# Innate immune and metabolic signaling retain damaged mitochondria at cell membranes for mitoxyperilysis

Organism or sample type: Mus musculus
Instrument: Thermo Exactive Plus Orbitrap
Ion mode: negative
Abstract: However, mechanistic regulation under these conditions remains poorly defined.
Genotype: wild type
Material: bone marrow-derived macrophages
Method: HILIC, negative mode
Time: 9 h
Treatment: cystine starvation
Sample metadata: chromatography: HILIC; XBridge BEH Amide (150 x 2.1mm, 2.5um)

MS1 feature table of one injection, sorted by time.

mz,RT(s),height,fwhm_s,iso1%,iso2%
170.0709,623,4.7e4,64,-,-
251.0923,626,3.3e5,10,-,-
71.0134,626,1.6e5,12,-,-
297.0680,626,1.4e5,15,-,-
299.0650,626,5.2e4,15,-,-
324.2001,626,4.2e4,32,-,-
255.2328,628,4.7e5,108,18,-
470.2807,628,1.6e5,10,-,-
372.2140,628,1.6e5,12,-,-
434.3041,628,1.3e5,10,-,-
472.2778,628,1.1e5,10,-,-
172.0980,628,1.0e5,17,-,-
314.1720,628,8.0e4,15,-,-
301.1072,628,6.4e4,34,-,-
346.1442,628,4.3e4,12,-,-
134.0741,628,4.0e4,15,-,-
350.1489,628,3.6e4,12,-,-
169.0700,631,1.1e6,49,-,-
263.0438,631,1.1e6,37,8,28
406.1983,631,3.9e5,17,22,20
122.0612,631,1.3e5,47,-,-
273.0549,631,5.8e4,15,-,-
249.0878,631,5.4e4,12,-,-
449.2040,633,3.0e5,15,21,-
442.1748,633,2.4e5,15,16,27
151.0594,633,2.2e5,47,-,-
492.3455,633,1.7e5,15,29,-
440.1826,633,1.3e5,12,-,-
160.8420,633,1.3e5,10,-,-
268.8007,633,9.0e4,17,-,-
542.3374,633,8.9e4,10,-,-
485.1804,633,7.8e4,15,-,-
329.1904,633,7.7e4,37,-,-
270.7977,633,6.5e4,17,-,-
219.0872,633,6.3e4,10,-,-
235.0215,633,6.3e4,12,-,-
402.2697,633,4.5e4,12,-,-
834.5317,636,1.0e6,17,-,-
893.5585,636,1.0e5,12,-,-
832.5148,636,7.0e4,27,-,-
219.0500,636,4.7e4,10,-,-
810.5320,638,8.4e5,25,49,-
164.8394,638,4.6e5,27,-,-
190.0371,638,3.6e5,32,-,-
837.5514,638,3.0e5,32,-,-
166.0180,638,3.0e5,93,-,-
895.5744,638,2.0e5,12,35,-
847.6511,638,2.0e5,15,48,27
158.9391,638,1.8e5,93,-,-
808.5169,638,1.7e5,22,53,-
838.5652,638,1.3e5,22,47,-
602.3021,638,1.2e5,7,-,-
806.5010,638,1.1e5,15,-,-
229.0287,638,1.0e5,17,-,-
300.0673,638,9.2e4,140,-,-
819.6181,638,8.7e4,12,-,-
298.0697,638,8.0e4,32,-,-
897.5919,638,7.7e4,15,87,-
227.0132,638,7.6e4,12,-,-
196.0285,638,3.6e4,61,-,-
812.5481,641,6.7e5,34,50,-
249.0628,641,6.1e5,39,9,-
869.5592,641,4.6e5,12,53,-
578.3023,641,3.1e5,7,-,-
871.5742,641,2.7e5,12,52,20
867.5431,641,1.6e5,10,-,-
522.2726,641,1.1e5,10,-,-
74.0244,641,1.0e5,22,-,-
782.5009,641,9.7e4,29,58,-
580.2991,641,9.6e4,15,-,-
463.2646,641,9.6e4,12,42,-
228.0432,641,8.9e4,20,-,-
897.5533,641,7.6e4,12,-,-
580.3178,641,7.5e4,25,-,-
227.2016,641,7.1e4,76,-,-
604.3179,641,6.8e4,17,-,-
365.1178,641,5.7e4,25,-,-
821.6338,641,5.3e4,27,-,-
449.2490,641,4.4e4,30,-,-
245.0929,641,4.1e4,10,-,-
899.5692,641,4.1e4,10,-,-
514.3064,643,7.0e5,10,-,-
293.1141,643,6.1e5,15,14,-
784.5169,643,2.3e5,29,44,-
765.5719,643,2.2e5,15,48,31
881.5224,643,2.0e5,12,61,-
843.5438,643,1.8e5,12,51,-
171.1391,643,1.3e5,144,-,-
240.0279,643,8.7e4,74,-,-
274.0074,643,6.6e4,71,-,-
215.1036,643,5.6e4,29,-,-
242.1033,643,4.2e4,115,-,-
287.0712,643,4.1e4,15,-,-
395.2568,643,4.1e4,17,-,-
216.1240,643,3.7e4,74,-,-
61.0176,646,8.5e5,149,-,-
158.0823,646,6.2e5,20,8,-
871.5386,646,3.3e5,15,52,-
203.0497,646,1.4e5,25,-,-
520.2571,646,1.3e5,10,-,-
289.0868,646,9.0e4,219,-,-
149.0608,646,8.2e4,152,-,-
252.0876,646,6.6e4,12,-,-
845.5604,646,5.6e4,20,76,-
205.1597,646,5.6e4,135,-,-
217.1080,646,3.8e4,110,-,-
144.0666,646,3.5e4,57,-,-
761.5849,648,1.1e6,12,45,11
758.5015,648,4.9e5,27,49,-
450.2989,648,3.9e5,10,-,-
687.5440,648,3.5e5,12,42,-
416.1285,648,2.7e5,17,21,-
554.3025,648,2.7e5,7,25,-
597.3046,648,2.4e5,17,34,-
873.5543,648,2.4e5,15,64,-
795.4986,648,1.8e5,12,61,69
723.5233,648,1.8e5,10,-,-
524.2780,648,1.6e5,7,40,-
314.1721,648,1.4e5,12,-,-
599.3204,648,1.3e5,25,34,-
584.3493,648,1.0e5,7,-,-
526.2932,648,1.0e5,15,-,-
855.5077,648,9.0e4,7,-,-
171.0663,648,7.5e4,185,-,-
265.0746,648,7.4e4,110,-,-
772.5167,648,6.5e4,29,59,-
185.1183,648,5.8e4,110,-,-
199.1703,648,5.5e4,132,-,-
452.1053,648,5.4e4,15,-,-
93.0345,648,5.3e4,93,-,-
800.5478,648,5.2e4,52,-,-
155.0714,648,4.1e4,118,-,-
203.0925,648,4.0e4,140,-,-
170.0823,648,4.0e4,27,-,-
199.1339,648,3.8e4,127,-,-
183.1027,648,3.7e4,108,-,-
732.4841,650,8.3e5,22,43,-
500.2779,650,4.3e5,10,25,-
774.5326,650,3.9e5,39,38,13
134.8661,650,3.5e5,25,-,-
494.2416,650,3.0e5,10,-,-
709.5080,650,3.0e5,10,-,-
847.5749,650,1.8e5,17,50,26
746.4996,650,1.7e5,22,60,-
460.2833,650,1.6e5,10,-,-
145.0506,650,1.6e5,20,-,-
814.5640,650,1.2e5,42,67,-
129.0921,650,9.8e4,132,-,-
307.0758,650,7.9e4,71,-,-
819.5422,650,7.2e4,12,-,-
220.0649,650,6.3e4,10,-,-
185.1547,650,5.4e4,108,-,-
241.2172,650,4.9e4,120,-,-
124.0073,650,4.8e4,29,-,-
802.5640,650,4.6e4,47,-,-
601.1800,650,4.0e4,10,-,-
213.1497,650,3.9e4,113,-,-
846.5079,650,3.9e4,44,-,-
845.5233,650,3.6e4,10,-,-
160.8421,653,7.2e5,10,-,-
162.8392,653,6.1e5,10,-,-
508.3399,653,3.3e5,10,-,-
341.1968,653,3.3e5,190,-,-
616.2933,653,3.1e5,10,-,-
275.1070,653,2.9e5,22,-,-
75.0084,653,2.5e5,17,-,-
164.0354,653,2.2e5,25,-,-
618.2902,653,2.1e5,10,-,-
334.1330,653,1.8e5,15,-,-
847.5388,653,1.5e5,12,50,-
821.5579,653,1.3e5,15,44,-
831.5056,653,8.2e4,10,-,-
245.1027,653,5.9e4,25,-,-
502.2940,653,5.6e4,17,-,-
354.2700,653,4.2e4,20,-,-
409.2360,653,3.6e4,74,-,-
833.5211,655,1.1e6,12,-,-
580.3622,655,4.7e5,10,37,-
544.3169,655,4.4e5,15,-,-
291.1019,655,2.7e5,17,-,-
571.2893,655,1.9e5,15,25,-
506.3249,655,1.4e5,15,-,-
171.1027,655,1.3e5,168,-,-
614.2779,655,1.2e5,10,-,-
849.5552,655,9.9e4,15,62,-
616.2748,655,9.6e4,12,-,-
375.2307,655,7.0e4,10,-,-
124.9914,655,6.7e4,84,-,-
136.8928,655,5.2e4,32,-,-
720.4844,655,4.4e4,27,-,-
263.1034,655,4.2e4,22,-,-
818.4752,655,4.1e4,20,-,-
243.1236,655,3.8e4,59,-,-
164.8379,658,2.7e5,32,-,-
706.4689,658,1.0e5,27,37,-
344.1827,658,9.8e4,12,-,-
476.2781,658,9.5e4,20,-,-
275.1035,658,9.3e4,17,-,-
821.5222,658,7.8e4,12,-,-
805.4903,658,6.5e4,10,-,-
